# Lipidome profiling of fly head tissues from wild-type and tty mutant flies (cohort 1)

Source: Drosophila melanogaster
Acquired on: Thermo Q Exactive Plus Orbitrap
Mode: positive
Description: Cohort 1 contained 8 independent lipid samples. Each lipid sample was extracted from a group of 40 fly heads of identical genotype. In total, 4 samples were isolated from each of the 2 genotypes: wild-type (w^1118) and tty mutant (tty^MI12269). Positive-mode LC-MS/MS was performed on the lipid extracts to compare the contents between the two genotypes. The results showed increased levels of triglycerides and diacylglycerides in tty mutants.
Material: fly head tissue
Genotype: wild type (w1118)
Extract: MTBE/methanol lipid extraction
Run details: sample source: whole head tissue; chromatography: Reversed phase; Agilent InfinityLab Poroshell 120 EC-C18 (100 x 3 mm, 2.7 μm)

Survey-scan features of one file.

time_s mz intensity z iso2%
851 314.277 4.1e5 - -
851 802.632 4.0e5 - -
851 312.261 3.9e5 - -
851 1155.971 2.1e5 - -
852 614.562 8.3e4 - -
852 606.539 1.1e5 - -
853 587.534 5.0e5 - -
853 547.336 3.7e5 1 -
853 654.603 3.7e5 1 -
853 719.577 2.3e5 1 -
853 668.619 1.7e5 1 -
853 600.510 1.3e5 - -
853 429.258 1.3e5 - -
853 569.505 1.3e5 - -
853 432.332 1.2e5 - -
853 1155.024 1.0e5 - -
853 400.254 7.3e4 - -
853 352.306 6.5e4 - -
853 580.503 5.6e4 - -
853 569.570 4.6e5 1 -
853 551.495 2.3e5 - -
853 605.455 2.0e5 1 -
853 612.592 1.4e5 - -
853 384.207 1.2e5 - -
853 710.593 1.1e5 - -
853 608.467 1.1e5 - -
853 557.399 1.0e5 - -
853 804.636 9.9e4 - -
853 436.342 8.0e4 - -
853 365.378 7.4e4 - -
854 1156.974 1.3e5 - -
854 653.553 7.4e4 - -
854 433.331 6.5e4 - -
854 762.216 3.9e5 1 -
854 377.320 2.8e5 1 -
854 790.559 1.3e5 - -
854 579.499 1.3e5 - -
854 643.597 1.1e5 - -
854 421.440 9.9e4 - -
854 341.296 7.4e4 - -
854 615.553 7.2e4 - -
854 662.573 6.6e4 - -
855 778.572 3.6e5 - -
855 643.413 3.4e5 1 -
855 803.635 2.2e5 - -
855 749.624 1.9e5 - -
855 590.539 1.8e5 1 -
855 537.488 1.5e5 1 -
855 694.635 1.3e5 - -
855 586.505 1.2e5 - -
855 574.532 9.3e4 - -
855 666.604 9.2e4 - -
855 605.517 9.1e4 - -
855 902.721 8.6e4 - -
855 613.596 8.3e4 - -
855 715.591 6.4e4 - -
855 794.567 1.2e5 - -
855 550.629 1.1e5 - -
856 593.514 5.0e5 - -
856 601.550 9.3e4 - -
856 786.253 9.2e4 - -
856 808.582 8.8e4 - -
856 555.499 7.1e4 - -
856 680.619 2.9e5 1 -
856 748.620 2.8e5 - -
856 623.544 2.5e5 - -
856 779.575 1.7e5 - -
856 1181.987 1.4e5 - -
856 652.672 1.1e5 - -
856 440.483 9.0e4 - -
856 716.580 8.5e4 - -
856 843.695 8.1e4 - -
856 688.491 8.1e4 - -
856 582.546 7.7e4 - -
856 479.482 7.6e4 - -
857 759.598 4.3e5 - -
857 573.529 3.5e5 - -
857 774.638 2.4e5 - -
857 562.556 1.6e5 - -
857 632.474 8.7e4 - -
857 399.347 8.5e4 - -
857 694.598 8.2e4 - -
857 587.506 6.3e4 - -
857 686.557 6.1e4 - -
857 784.511 5.6e4 - -
857 427.378 5.6e4 - -
857 594.517 2.2e5 - -
857 581.514 2.1e5 - -
857 642.593 1.1e5 - -
857 667.691 8.8e4 - -
857 306.264 7.0e4 - -
857 565.556 6.6e4 - -
857 380.255 5.8e4 - -
857 328.293 5.7e4 - -
858 566.570 5.1e5 - -
858 720.544 4.2e5 - -
858 581.570 2.7e5 - -
858 691.564 1.9e5 - -
858 792.637 1.1e5 - -
858 589.948 9.9e4 - -
858 782.650 5.8e4 - -
858 352.306 5.7e4 - -
858 701.253 2.6e5 1 -
858 819.695 2.4e5 - -
858 570.547 1.4e5 - -
858 857.710 1.2e5 1 -
858 591.556 1.1e5 - -
858 563.559 8.2e4 - -
858 662.532 8.1e4 - -
858 766.581 7.1e4 - -
858 710.594 6.9e4 - -
858 331.002 6.1e4 - -
858 768.580 5.3e4 - -
859 563.504 4.0e5 1 -
859 833.711 2.7e5 - -
859 444.478 2.0e5 1 -
859 652.551 1.2e5 - -
859 346.333 8.1e4 - -
859 392.264 7.7e4 - -
859 604.499 7.3e4 - -
859 592.549 6.2e4 - -
859 708.615 6.1e4 - -
860 574.556 5.5e5 1 -
860 337.274 5.3e5 1 -
860 666.687 1.1e5 - -
860 425.362 1.1e5 - -
860 589.539 8.5e4 - -
860 688.491 7.1e4 - -
860 653.675 7.0e4 - -
860 694.562 6.9e4 - -
860 672.520 5.8e5 1 12
860 745.621 4.9e5 - -
860 798.600 1.4e5 1 -
860 592.576 1.1e5 - -
860 820.699 1.1e5 - -
860 403.233 9.1e4 - -
860 617.503 8.8e4 - -
860 629.476 8.5e4 - -
860 739.509 8.3e4 - -
860 577.510 7.9e4 - -
860 781.638 7.0e4 - -
860 479.393 5.1e4 - -
861 603.497 2.3e5 - -
861 714.588 1.6e5 - -
861 775.641 1.5e5 - -
861 604.578 1.4e5 - -
861 736.603 1.4e5 - -
861 528.463 1.1e5 - -
861 705.527 6.8e4 - -
861 956.768 5.8e4 - -
861 749.590 3.9e5 1 -
861 631.470 1.5e5 - -
861 657.486 1.0e5 - -
861 780.553 9.6e4 - -
861 616.550 6.9e4 - -
861 604.539 6.3e4 - -
861 755.622 6.3e4 - -
861 444.405 5.8e4 - -
861 461.367 5.6e4 - -
862 790.633 4.7e5 1 -
862 829.654 1.1e5 - -
862 582.583 8.7e4 - -
862 706.634 8.6e4 - -
862 753.644 8.5e4 - -
862 709.583 6.9e4 - -
862 778.655 6.3e4 - -
862 593.569 5.6e4 - -
862 365.136 1.0e5 - -
862 620.533 9.8e4 - -
862 721.594 9.7e4 - -
862 505.535 5.2e4 - -
863 612.521 3.7e5 - -
863 801.656 9.7e4 - -
863 631.413 9.2e4 - -
863 743.623 8.8e4 - -
863 591.545 8.7e4 - -
863 726.543 6.9e4 - -
863 678.567 6.9e4 - -
863 588.558 5.0e4 - -
863 748.586 5.4e5 - -
863 343.154 5.2e5 - -
863 641.512 4.1e5 1 -
863 817.651 3.5e5 1 -
863 664.587 3.1e5 1 -
863 837.236 1.5e5 - -
863 806.650 1.4e5 1 -
863 834.714 1.4e5 - -
863 780.635 1.3e5 - -
863 644.609 1.3e5 - -
863 786.528 9.7e4 - -
863 407.425 8.8e4 - -
864 406.280 5.3e5 - -
864 828.650 2.0e5 - -
864 630.409 1.3e5 - -
864 602.523 1.2e5 - -
864 633.616 1.1e5 - -
864 966.789 1.0e5 - -
864 564.989 5.4e4 - -
864 369.352 5.4e4 - -
864 591.571 3.0e5 - -
